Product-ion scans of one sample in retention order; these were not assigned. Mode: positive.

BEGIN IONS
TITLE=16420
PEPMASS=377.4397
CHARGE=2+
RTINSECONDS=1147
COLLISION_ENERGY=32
278.9423 11
296.9525 18
316.9597 16
321.3778 14
328.4013 20
328.9012 12
340.4028 30
340.9062 14
347.4095 14
348.9113 18
349.4083 100
349.9096 49
353.1799 11
353.6758 10
356.4232 23
356.9181 10
358.4115 28
358.9119 13
END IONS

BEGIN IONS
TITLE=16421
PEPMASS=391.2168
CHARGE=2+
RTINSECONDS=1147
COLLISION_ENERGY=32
57.0700 41
71.0859 10
84.9378 15
102.9488 10
144.9957 26
147.1169 46
149.0235 100
167.0341 14
264.9246 11
266.9788 15
282.9366 57
300.9485 45
352.6803 15
359.1941 23
359.6898 10
367.7002 12
376.9240 50
377.2333 27
END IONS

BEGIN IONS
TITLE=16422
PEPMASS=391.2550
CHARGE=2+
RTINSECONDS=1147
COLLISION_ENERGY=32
57.0702 30
71.0858 17
102.9475 10
144.9954 28
147.1170 42
149.0237 100
167.0349 19
258.1141 9
258.6155 12
266.9838 17
282.9373 66
300.9463 37
359.1934 37
359.6974 12
376.7013 10
376.9202 42
377.2368 26
377.7407 13
END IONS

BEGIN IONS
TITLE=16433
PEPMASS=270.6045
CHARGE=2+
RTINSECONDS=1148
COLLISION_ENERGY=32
108.9415 26
109.9600 23
110.9567 57
198.8813 39
199.8916 58
200.8974 100
201.8947 32
214.9137 80
216.8904 63
217.8939 33
218.8892 71
223.9548 26
224.9501 63
228.9400 47
229.9388 24
238.9669 23
241.9648 25
242.9614 43
END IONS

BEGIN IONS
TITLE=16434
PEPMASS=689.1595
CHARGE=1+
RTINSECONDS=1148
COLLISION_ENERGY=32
73.0467 4
91.0567 2
358.0636 2
689.1595 100
END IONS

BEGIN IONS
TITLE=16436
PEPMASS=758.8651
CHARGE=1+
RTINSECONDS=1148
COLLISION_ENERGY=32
86.0964 8
125.0000 6
184.0735 100
END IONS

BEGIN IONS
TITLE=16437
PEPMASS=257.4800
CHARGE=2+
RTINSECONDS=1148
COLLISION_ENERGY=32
51.9401 10
87.0806 12
125.0265 39
140.0684 16
166.9465 10
180.9611 63
182.9417 15
194.9767 33
196.9559 65
202.8842 35
203.8809 15
210.9721 100
217.8826 29
218.8820 23
219.8779 13
224.9872 33
227.4531 19
242.9979 14
END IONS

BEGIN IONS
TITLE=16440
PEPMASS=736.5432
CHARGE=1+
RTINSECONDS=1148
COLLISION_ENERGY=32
69.0449 3
74.0964 100
86.0964 4
184.0733 60
185.0766 10
186.0780 4
END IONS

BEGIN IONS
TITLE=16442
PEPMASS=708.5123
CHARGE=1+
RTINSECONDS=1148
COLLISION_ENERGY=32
68.0653 25
321.9273 30
383.1436 44
402.3517 33
439.1980 50
495.2642 100
551.3193 53
607.3903 83
663.4442 51
END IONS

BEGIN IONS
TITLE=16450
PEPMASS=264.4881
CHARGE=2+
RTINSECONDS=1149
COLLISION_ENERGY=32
74.9378 5
96.9377 8
128.9643 9
135.9706 6
146.9745 18
218.4466 8
220.4435 22
220.9445 9
227.4515 100
227.9519 31
229.4481 10
234.4593 40
234.9601 14
236.4569 45
236.9561 15
241.8597 7
243.4646 17
289.9169 14
END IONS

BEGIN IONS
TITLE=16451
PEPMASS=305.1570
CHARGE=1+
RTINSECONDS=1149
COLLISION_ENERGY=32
51.9403 11
67.9350 19
84.9377 5
201.8655 21
202.8734 56
203.8792 17
216.8889 8
217.8578 6
218.8682 62
219.8746 22
220.8839 83
221.8848 9
230.8657 6
234.8999 14
242.9045 10
276.8492 5
290.9622 23
305.1579 100
END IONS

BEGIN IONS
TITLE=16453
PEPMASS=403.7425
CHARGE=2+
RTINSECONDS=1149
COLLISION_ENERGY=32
81.0699 12
91.0542 12
95.0849 13
218.8666 16
226.9372 13
269.6063 19
284.2673 15
302.8230 11
303.8043 12
358.0705 11
358.1638 45
359.1693 90
360.1666 12
360.9014 15
494.1623 27
495.1586 100
496.1610 22
783.5202 11
END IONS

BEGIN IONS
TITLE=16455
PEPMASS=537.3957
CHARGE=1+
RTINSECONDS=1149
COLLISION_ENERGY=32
57.0698 1
71.0852 1
133.9899 1
537.3953 100
END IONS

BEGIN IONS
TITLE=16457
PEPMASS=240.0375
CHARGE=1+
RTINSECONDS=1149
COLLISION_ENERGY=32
90.9769 100
105.0337 30
127.9560 7
145.9660 11
147.9904 97
149.9879 17
166.0024 11
175.9861 24
178.0011 8
193.9954 24
199.8902 13
200.8965 15
205.9924 8
211.9851 38
214.9143 16
216.8921 10
217.8986 10
226.0002 22
END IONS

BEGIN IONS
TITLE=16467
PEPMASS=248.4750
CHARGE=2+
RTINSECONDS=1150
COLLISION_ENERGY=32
96.9376 19
99.0441 16
128.9636 14
146.9744 37
147.9919 29
159.0648 47
188.0225 59
189.0069 25
220.4435 37
220.9440 15
227.4515 100
227.9523 32
229.4476 19
233.1537 16
234.0288 24
236.4570 43
236.9585 16
289.9187 25
END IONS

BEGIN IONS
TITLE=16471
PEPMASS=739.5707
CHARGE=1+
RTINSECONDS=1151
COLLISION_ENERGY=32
184.8743 1
184.9089 1
185.0433 1
203.0532 1
483.3327 1
707.3167 1
739.5698 100
END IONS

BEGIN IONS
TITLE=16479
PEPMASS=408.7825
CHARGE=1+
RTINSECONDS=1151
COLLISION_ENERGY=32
86.0966 33
184.0730 100
302.7933 23
352.6691 24
END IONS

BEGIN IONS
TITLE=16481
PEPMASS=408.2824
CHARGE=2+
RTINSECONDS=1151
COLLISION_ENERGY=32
59.8438 27
80.8012 26
80.9486 26
86.0966 62
95.0858 26
120.9521 24
137.5756 26
184.0740 100
209.2873 24
352.6793 46
353.1743 31
367.1947 45
398.7770 47
399.7794 31
END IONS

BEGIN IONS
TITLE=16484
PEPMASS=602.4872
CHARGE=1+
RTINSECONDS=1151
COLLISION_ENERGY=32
93.8717 49
106.9377 50
169.8494 58
302.7726 100
383.9447 50
474.3002 62
END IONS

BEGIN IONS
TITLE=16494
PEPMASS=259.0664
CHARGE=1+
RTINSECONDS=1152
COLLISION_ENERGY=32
51.9405 5
67.9348 8
167.0181 10
183.0143 5
185.0291 27
197.0290 15
201.0242 5
201.8644 11
203.8813 6
212.9732 7
213.0276 5
215.0402 100
218.8692 26
219.8755 21
220.8830 7
227.0485 8
231.0376 5
245.0507 95
END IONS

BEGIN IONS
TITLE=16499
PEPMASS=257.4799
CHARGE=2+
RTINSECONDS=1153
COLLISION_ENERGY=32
67.9348 13
80.9477 18
125.0264 33
140.0679 16
166.9468 16
180.9617 78
194.9777 40
196.9562 77
197.9577 12
202.8842 36
203.8815 13
210.9726 100
217.8826 35
218.8801 34
219.8804 19
224.9885 31
228.9826 11
243.0002 21
END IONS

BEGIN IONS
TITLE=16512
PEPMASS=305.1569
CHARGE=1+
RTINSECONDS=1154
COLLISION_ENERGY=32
51.9404 12
67.9350 20
84.9379 6
201.8658 26
202.8734 61
203.8795 17
216.8894 10
217.8569 6
218.8683 60
219.8751 20
220.8839 77
221.8841 7
230.8673 7
234.8990 12
242.9044 12
272.9507 6
290.9620 24
305.1578 100
END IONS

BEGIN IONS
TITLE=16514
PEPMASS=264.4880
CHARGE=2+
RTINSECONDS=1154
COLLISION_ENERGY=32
96.9375 7
128.9640 8
135.9715 6
146.9743 20
209.8765 7
210.8810 7
218.4465 7
220.4443 23
220.9453 6
227.4516 100
227.9521 38
229.4493 10
234.4592 49
234.9606 16
236.4569 44
236.9561 15
243.4650 18
289.9187 16
END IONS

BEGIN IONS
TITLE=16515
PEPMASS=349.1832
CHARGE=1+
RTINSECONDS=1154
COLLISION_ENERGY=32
64.9774 1
80.9474 2
90.8635 1
117.0553 1
139.0154 2
200.8795 6
214.8979 1
216.8715 5
218.8917 7
228.8746 1
272.9811 7
284.9378 1
297.2229 1
302.7883 2
302.9467 7
320.9594 8
338.9688 1
349.1827 100
END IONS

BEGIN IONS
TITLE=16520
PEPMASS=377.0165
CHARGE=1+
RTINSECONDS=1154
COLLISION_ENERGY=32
202.8725 14
218.8667 11
278.9451 14
296.9544 19
316.9594 15
321.3773 16
328.3982 20
331.3964 10
337.4058 15
339.4057 12
340.3983 30
348.4113 21
348.8298 11
348.9168 10
349.4087 100
349.9077 12
356.4149 12
358.4127 26
END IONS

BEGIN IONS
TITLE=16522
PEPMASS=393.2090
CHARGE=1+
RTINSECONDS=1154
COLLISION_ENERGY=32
80.9481 3
113.9082 1
149.0591 1
259.0984 1
266.9809 2
284.9373 1
295.3209 2
349.4084 3
353.1776 5
353.6798 3
393.2067 100
END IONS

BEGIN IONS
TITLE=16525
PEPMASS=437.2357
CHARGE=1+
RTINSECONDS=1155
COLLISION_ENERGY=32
63.9740 2
80.9481 2
87.9824 1
144.1730 2
184.8810 2
202.8729 3
203.8823 2
302.7956 2
397.6582 2
437.2354 100
END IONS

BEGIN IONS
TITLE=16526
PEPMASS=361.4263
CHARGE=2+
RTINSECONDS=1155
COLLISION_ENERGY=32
80.9481 50
90.9761 49
186.9831 43
190.8752 22
206.8689 32
245.0467 25
286.9513 29
302.7962 26
312.9740 28
314.8992 24
328.3996 25
332.9062 39
333.9073 19
342.9901 42
346.9275 100
347.9276 27
349.4070 45
353.6765 23
END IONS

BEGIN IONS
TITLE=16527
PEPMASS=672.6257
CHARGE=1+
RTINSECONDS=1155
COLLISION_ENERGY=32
69.0703 1
168.1416 1
222.0832 1
303.2288 5
304.2310 3
309.9353 1
672.6226 100
END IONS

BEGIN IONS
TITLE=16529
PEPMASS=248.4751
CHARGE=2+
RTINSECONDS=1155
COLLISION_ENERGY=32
96.9379 21
115.0762 20
146.9745 41
147.9917 31
159.0652 46
186.0064 17
188.0216 59
189.0085 25
220.4426 50
227.4514 100
227.9488 32
229.4494 26
234.0285 30
234.4610 17
235.0177 15
236.4571 41
236.9591 16
289.9177 22
END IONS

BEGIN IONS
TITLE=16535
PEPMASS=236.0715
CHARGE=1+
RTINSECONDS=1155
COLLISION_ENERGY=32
51.9403 18
83.9297 16
90.9766 11
105.0338 13
106.9457 17
106.9634 21
107.9616 100
108.9595 37
125.9716 37
127.9682 18
174.0062 76
175.9972 21
176.0221 42
189.9574 12
207.9676 12
208.0464 12
221.9551 18
222.0278 12
END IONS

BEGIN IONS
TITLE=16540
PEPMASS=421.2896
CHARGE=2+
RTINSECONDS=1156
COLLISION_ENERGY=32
80.9478 13
86.0967 15
90.2517 5
104.1074 4
125.0004 5
168.0410 4
181.0569 5
184.0738 100
184.1086 6
236.2382 27
256.0038 5
259.0031 7
264.2708 5
330.1292 4
341.2694 8
411.7877 28
412.2852 15
412.7880 27
END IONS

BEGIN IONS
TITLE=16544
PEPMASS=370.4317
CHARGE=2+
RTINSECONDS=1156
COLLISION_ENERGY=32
202.8733 61
218.8692 29
220.8845 23
286.9285 15
292.9209 24
304.9416 98
310.9333 55
311.2940 69
322.9516 100
324.9492 32
328.9457 19
333.3934 9
335.3878 15
336.9673 16
340.9641 9
342.4011 18
342.8826 21
349.4107 15
END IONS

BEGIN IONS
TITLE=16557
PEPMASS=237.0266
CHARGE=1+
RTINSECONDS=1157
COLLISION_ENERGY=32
71.0491 20
73.0466 7
76.9333 10
93.9352 10
94.9440 9
106.9437 49
108.9593 100
122.9753 10
126.9693 11
148.9727 12
150.9911 10
160.9769 7
191.0193 15
204.9992 7
207.0674 10
209.0344 11
222.9523 18
223.0637 48
END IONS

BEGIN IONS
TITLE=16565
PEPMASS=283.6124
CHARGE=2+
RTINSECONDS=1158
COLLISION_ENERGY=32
57.9349 46
71.0859 34
80.9477 51
89.0593 66
100.1123 40
119.9963 28
133.0861 48
147.9901 37
154.9466 58
195.9140 35
197.8770 59
209.8767 32
213.8817 28
227.8859 100
251.1699 28
268.9662 46
269.8723 35
287.8861 29
END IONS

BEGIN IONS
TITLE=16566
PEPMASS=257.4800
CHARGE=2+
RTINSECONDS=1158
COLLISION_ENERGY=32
67.9348 13
80.9474 15
125.0264 38
180.9613 85
194.9759 42
196.9563 74
197.9574 12
200.8941 18
202.8865 40
203.8822 16
210.9720 100
214.9668 15
217.8835 32
218.8823 29
219.8828 13
224.9871 31
227.4530 19
243.0003 18
END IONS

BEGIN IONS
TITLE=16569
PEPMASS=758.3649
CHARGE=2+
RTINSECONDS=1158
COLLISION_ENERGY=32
125.0001 4
184.0735 100
405.8759 3
439.9148 8
453.9205 3
596.8978 9
598.8903 20
599.8915 9
612.8969 4
613.8965 4
END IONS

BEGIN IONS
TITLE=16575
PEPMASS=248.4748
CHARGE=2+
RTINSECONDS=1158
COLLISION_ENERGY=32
96.9379 14
115.0751 12
146.9747 34
147.9901 26
159.0647 35
188.0222 59
189.0061 25
218.4482 13
220.4428 33
227.4519 100
227.9512 32
229.4482 16
233.1524 15
234.0264 24
234.4579 14
236.4567 42
236.9575 15
289.9165 20
END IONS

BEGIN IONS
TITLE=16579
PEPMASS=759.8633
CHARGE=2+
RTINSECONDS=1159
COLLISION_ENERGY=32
125.0000 5
184.0736 100
185.0766 3
439.9143 4
598.8915 13
599.8901 5
END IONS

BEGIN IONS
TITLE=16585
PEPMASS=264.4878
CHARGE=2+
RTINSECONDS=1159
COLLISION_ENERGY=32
74.9378 7
96.9379 10
128.9640 8
146.9747 20
209.8786 8
218.4447 8
220.4437 28
220.9469 7
227.4517 100
227.9514 36
229.4497 12
234.4594 45
234.9591 14
236.4570 47
236.9576 15
241.8608 6
243.4642 17
289.9183 14
END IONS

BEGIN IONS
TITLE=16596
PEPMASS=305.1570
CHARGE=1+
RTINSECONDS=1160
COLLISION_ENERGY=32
51.9404 13
67.9350 22
84.9379 7
201.8655 22
202.8733 59
203.8794 20
216.8898 8
217.8577 7
218.8681 67
219.8753 24
220.8839 87
221.8839 9
230.8664 7
234.8993 12
242.9051 11
276.8501 7
290.9622 24
305.1578 100
END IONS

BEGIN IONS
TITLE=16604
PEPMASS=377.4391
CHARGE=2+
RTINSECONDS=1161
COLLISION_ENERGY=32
202.8732 12
278.9423 13
296.9541 19
316.9604 13
321.3806 18
328.4004 18
328.9022 11
337.4052 11
340.4018 32
340.9036 21
347.4089 11
348.9096 17
349.4085 100
349.9084 51
356.4217 25
356.9184 10
358.4125 31
358.9124 13
END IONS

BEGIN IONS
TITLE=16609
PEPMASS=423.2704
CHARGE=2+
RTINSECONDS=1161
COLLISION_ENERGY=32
80.9475 13
86.0965 48
95.0846 8
125.0000 12
163.0151 14
184.0733 95
185.0752 11
190.0025 9
203.8818 9
338.1716 12
339.1766 9
340.1824 53
358.1994 8
391.1886 10
413.7846 23
506.2094 9
506.3606 100
507.3683 26
END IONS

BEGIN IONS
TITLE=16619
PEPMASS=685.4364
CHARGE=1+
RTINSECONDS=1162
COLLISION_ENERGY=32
62.9707 1
184.0743 1
201.0106 1
685.4351 100
END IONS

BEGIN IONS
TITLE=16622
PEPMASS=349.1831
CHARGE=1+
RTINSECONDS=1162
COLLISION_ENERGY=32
67.9353 1
80.9476 1
84.9377 1
90.9764 1
139.0166 1
200.8793 7
214.8960 1
216.8720 6
218.8896 6
228.8726 1
232.9053 1
268.9941 1
272.9807 7
284.9318 1
302.9464 9
320.9590 12
334.9739 1
349.1831 100
END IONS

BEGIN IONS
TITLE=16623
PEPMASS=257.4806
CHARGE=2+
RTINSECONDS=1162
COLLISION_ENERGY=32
125.0268 39
140.0689 13
166.9472 14
180.9619 79
182.9418 11
194.9763 41
196.9558 67
197.9598 12
202.8843 43
203.8832 11
210.9723 100
214.9681 11
217.8836 24
218.8841 28
219.8795 11
224.9884 23
227.4534 18
242.9986 19
END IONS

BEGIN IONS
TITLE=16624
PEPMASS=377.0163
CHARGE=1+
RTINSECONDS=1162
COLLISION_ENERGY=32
202.8731 21
218.8680 12
278.9419 19
296.9526 22
314.9642 15
316.9605 16
321.3789 25
328.3990 22
337.4109 17
339.4014 12
340.4012 33
348.4077 24
348.8283 14
348.9157 13
349.4084 100
349.9067 17
356.4203 15
358.4104 26
END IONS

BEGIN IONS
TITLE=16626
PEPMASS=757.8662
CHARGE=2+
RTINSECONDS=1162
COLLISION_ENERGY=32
184.0735 58
374.7277 10
405.8735 16
435.9230 11
437.9245 14
439.9150 28
491.1892 10
564.8414 11
584.9031 12
594.8984 23
596.8932 24
598.8912 100
599.8927 22
612.9046 31
755.8625 11
757.8622 53
916.8388 23
917.8295 14
END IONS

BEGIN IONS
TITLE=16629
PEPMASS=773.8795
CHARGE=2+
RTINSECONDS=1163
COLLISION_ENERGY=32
125.0000 6
184.0735 100
185.0766 12
439.9148 4
598.8907 8
757.8659 3
END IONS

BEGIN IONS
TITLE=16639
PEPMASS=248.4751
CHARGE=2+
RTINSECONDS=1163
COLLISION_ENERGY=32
96.9385 13
115.0753 17
146.9732 33
147.9907 23
159.0650 39
186.0074 18
188.0225 57
189.0046 29
220.4451 41
220.9443 18
227.4514 100
227.9498 37
229.4501 29
233.1523 17
234.0278 21
234.4594 13
236.4563 45
289.9178 21
END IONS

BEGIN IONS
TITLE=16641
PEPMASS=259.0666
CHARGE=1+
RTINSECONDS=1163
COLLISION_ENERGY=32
51.9402 5
67.9348 7
167.0186 9
170.1170 5
183.0145 5
185.0296 27
197.0294 15
201.0255 6
201.8651 10
203.8826 6
212.9729 5
215.0400 94
215.0875 4
218.8678 28
219.8753 22
220.8815 8
227.0521 11
245.0508 100
END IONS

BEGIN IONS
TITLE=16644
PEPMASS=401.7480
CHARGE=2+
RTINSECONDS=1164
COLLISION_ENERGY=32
57.0702 80
69.0702 34
71.0854 55
81.0702 36
83.0862 29
95.0855 51
109.1011 41
121.1007 28
213.9520 39
215.9579 73
216.9546 83
269.9760 33
271.9835 78
272.9817 57
283.2644 100
312.2991 54
538.2358 28
605.5471 34
END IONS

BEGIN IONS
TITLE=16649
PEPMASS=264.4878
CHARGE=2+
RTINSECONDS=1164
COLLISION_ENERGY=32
74.9378 7
96.9377 9
128.9640 6
146.9745 18
209.8771 6
218.4439 7
220.4441 22
220.9439 7
227.4515 100
227.9514 27
229.4489 10
234.4593 42
234.9605 15
236.4569 47
236.9558 16
243.4648 18
243.9644 7
289.9184 14
END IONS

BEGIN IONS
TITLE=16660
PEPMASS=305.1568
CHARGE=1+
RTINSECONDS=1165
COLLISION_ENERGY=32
51.9403 12
67.9350 20
84.9377 6
201.8653 23
202.8734 54
203.8799 17
216.8905 9
217.8573 6
218.8682 65
219.8752 24
220.8842 85
221.8855 8
230.8672 7
234.8998 13
242.9055 11
276.8531 6
290.9627 24
305.1581 100
END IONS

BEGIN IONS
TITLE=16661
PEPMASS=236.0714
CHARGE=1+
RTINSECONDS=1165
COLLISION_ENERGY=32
51.9402 16
83.9300 15
90.9772 11
105.0341 13
106.9443 13
106.9636 20
107.9618 100
108.9593 31
125.9714 31
127.9691 17
130.9436 16
174.0062 85
175.9982 19
176.0229 41
181.9279 12
207.9673 15
221.9553 20
222.0290 14
END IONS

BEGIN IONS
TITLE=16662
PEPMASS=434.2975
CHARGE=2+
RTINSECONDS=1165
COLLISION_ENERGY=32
86.0964 13
125.0006 4
184.0734 100
185.0788 3
237.0816 3
256.0049 6
259.0046 6
262.2533 6
264.2689 14
424.7946 24
425.2973 10
425.7916 30
END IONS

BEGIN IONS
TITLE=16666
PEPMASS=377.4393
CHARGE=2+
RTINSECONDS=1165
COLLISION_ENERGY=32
260.9317 9
278.9447 11
281.3681 9
296.9549 15
316.9598 10
321.3752 13
328.3976 12
328.9045 9
337.4097 11
340.3995 31
340.9037 17
346.9086 9
348.9094 14
349.4082 100
349.9070 40
356.4135 21
358.4119 24
358.9141 16
END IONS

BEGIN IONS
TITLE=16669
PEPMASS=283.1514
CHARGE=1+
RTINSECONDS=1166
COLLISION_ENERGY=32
57.0703 57
57.9351 42
59.9307 44
71.0860 46
75.0449 43
80.9486 62
89.0601 100
131.0946 67
154.9488 81
154.9833 55
180.9274 45
212.8764 46
226.8941 44
227.8857 64
228.8820 62
236.9214 44
251.1255 38
268.9671 61
END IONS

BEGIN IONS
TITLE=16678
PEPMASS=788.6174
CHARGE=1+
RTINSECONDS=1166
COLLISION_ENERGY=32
86.0964 9
124.9999 6
184.0735 100
END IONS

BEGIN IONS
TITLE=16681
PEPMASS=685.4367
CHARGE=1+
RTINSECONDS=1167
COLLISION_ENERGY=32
76.1535 3
76.1644 1
184.0736 1
317.2094 1
685.4352 100
END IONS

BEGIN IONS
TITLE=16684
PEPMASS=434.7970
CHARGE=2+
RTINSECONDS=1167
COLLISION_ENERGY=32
86.0964 11
124.9998 6
184.0735 100
185.0779 4
259.0010 7
262.2532 7
264.2697 9
425.2945 7
425.7927 27
426.2929 12
434.7984 10
END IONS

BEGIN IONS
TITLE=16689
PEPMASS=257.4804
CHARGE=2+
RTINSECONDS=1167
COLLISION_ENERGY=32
80.9477 13
125.0268 35
140.0682 10
166.9468 13
180.9616 75
194.9771 37
196.9558 66
202.8870 32
203.8825 10
210.9718 100
214.9676 12
217.8814 17
218.8810 30
224.9874 24
227.4529 11
228.9824 10
236.4578 10
243.0015 14
END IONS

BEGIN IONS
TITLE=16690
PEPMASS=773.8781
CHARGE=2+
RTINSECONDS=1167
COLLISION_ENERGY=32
124.9997 5
184.0735 100
185.0769 10
405.8744 5
437.9156 4
439.9173 15
584.9095 7
596.8889 5
598.8913 36
599.8954 13
612.9022 8
632.5737 13
650.5854 13
757.8679 16
758.8714 7
771.8598 5
916.8442 12
917.8340 6
END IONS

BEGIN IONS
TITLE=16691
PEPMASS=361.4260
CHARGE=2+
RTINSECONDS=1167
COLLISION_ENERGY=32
80.9478 60
90.9765 49
140.9415 19
186.9845 68
206.8696 27
208.8843 26
245.0508 36
302.8056 27
304.9694 22
312.9766 26
314.8898 24
328.3981 23
332.9031 57
342.9911 29
346.9295 100
347.9244 26
349.4079 46
349.9096 21
END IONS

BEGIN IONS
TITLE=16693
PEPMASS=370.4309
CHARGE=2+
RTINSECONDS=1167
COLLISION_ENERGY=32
202.8726 50
218.8683 25
220.8843 26
230.8716 8
286.9330 17
292.9200 19
304.9415 92
310.9322 49
311.2946 72
322.9530 100
324.9504 23
328.9433 13
335.3902 15
336.9667 16
340.9638 9
342.4004 15
342.8800 19
349.4090 12
END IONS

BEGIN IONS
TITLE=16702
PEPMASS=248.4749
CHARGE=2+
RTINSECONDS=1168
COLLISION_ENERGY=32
96.9373 14
146.9744 31
147.9905 24
159.0658 35
186.0073 21
188.0223 44
189.0087 23
216.0196 16
217.0110 13
220.4432 41
220.9473 14
227.4512 100
227.9538 22
229.4499 19
233.1546 15
234.0303 22
236.4574 30
289.9192 16
END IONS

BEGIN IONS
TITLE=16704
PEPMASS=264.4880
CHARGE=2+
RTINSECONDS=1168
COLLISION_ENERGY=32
74.9376 6
96.9379 8
128.9637 7
146.9743 18
209.8797 7
218.4458 8
220.4439 25
220.9446 7
227.4516 100
227.9518 30
229.4484 10
234.4593 46
234.9597 15
236.4570 45
236.9560 15
243.4648 16
271.9072 6
289.9174 13
END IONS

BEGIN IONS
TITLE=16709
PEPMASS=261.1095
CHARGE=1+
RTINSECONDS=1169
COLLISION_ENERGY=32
51.9403 12
67.9349 20
84.9377 18
102.9485 12
118.9433 12
133.9748 18
144.9961 12
202.8702 34
217.0393 29
218.8663 31
219.8734 33
220.8804 100
247.0541 38
END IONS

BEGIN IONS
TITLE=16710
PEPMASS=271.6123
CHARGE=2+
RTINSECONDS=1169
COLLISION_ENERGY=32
108.9414 37
110.9569 93
198.8811 36
199.8846 37
200.8984 85
201.8914 50
202.8925 25
214.9140 80
216.8769 62
217.8856 40
218.8899 100
224.9509 89
228.9371 35
229.9385 25
234.4596 21
238.9690 25
242.9597 75
256.9805 24
END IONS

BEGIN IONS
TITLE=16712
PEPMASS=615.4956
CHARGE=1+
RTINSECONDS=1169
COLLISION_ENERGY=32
67.0547 1
80.9473 1
95.0854 1
153.8611 1
153.8860 1
302.7842 1
303.2316 1
308.3076 1
313.2748 1
337.2718 1
615.4965 100
END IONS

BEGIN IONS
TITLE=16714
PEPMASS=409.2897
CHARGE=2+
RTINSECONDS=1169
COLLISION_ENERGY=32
80.9481 100
88.0392 53
108.2341 58
184.0727 84
END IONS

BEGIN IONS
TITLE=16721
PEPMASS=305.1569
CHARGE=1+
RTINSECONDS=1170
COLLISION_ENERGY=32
51.9403 12
67.9350 20
84.9378 6
201.8657 25
202.8733 56
203.8793 17
216.8904 9
217.8571 6
218.8681 67
219.8752 23
220.8840 87
221.8859 8
230.8675 6
234.8990 14
242.9056 12
276.8510 8
290.9628 24
305.1580 100
END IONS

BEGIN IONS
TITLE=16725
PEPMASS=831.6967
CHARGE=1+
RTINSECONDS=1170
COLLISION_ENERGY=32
86.0965 8
125.0002 6
184.0736 100
END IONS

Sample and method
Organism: Homo sapiens
Instrument: Thermo Q Exactive HF-X Orbitrap
Study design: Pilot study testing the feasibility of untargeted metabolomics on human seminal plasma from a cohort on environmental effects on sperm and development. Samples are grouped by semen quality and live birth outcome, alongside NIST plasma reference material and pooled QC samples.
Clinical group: normal semen quality
Birth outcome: Live birth
Material: seminal plasma
Sample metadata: seminal quality: NSQ
Title: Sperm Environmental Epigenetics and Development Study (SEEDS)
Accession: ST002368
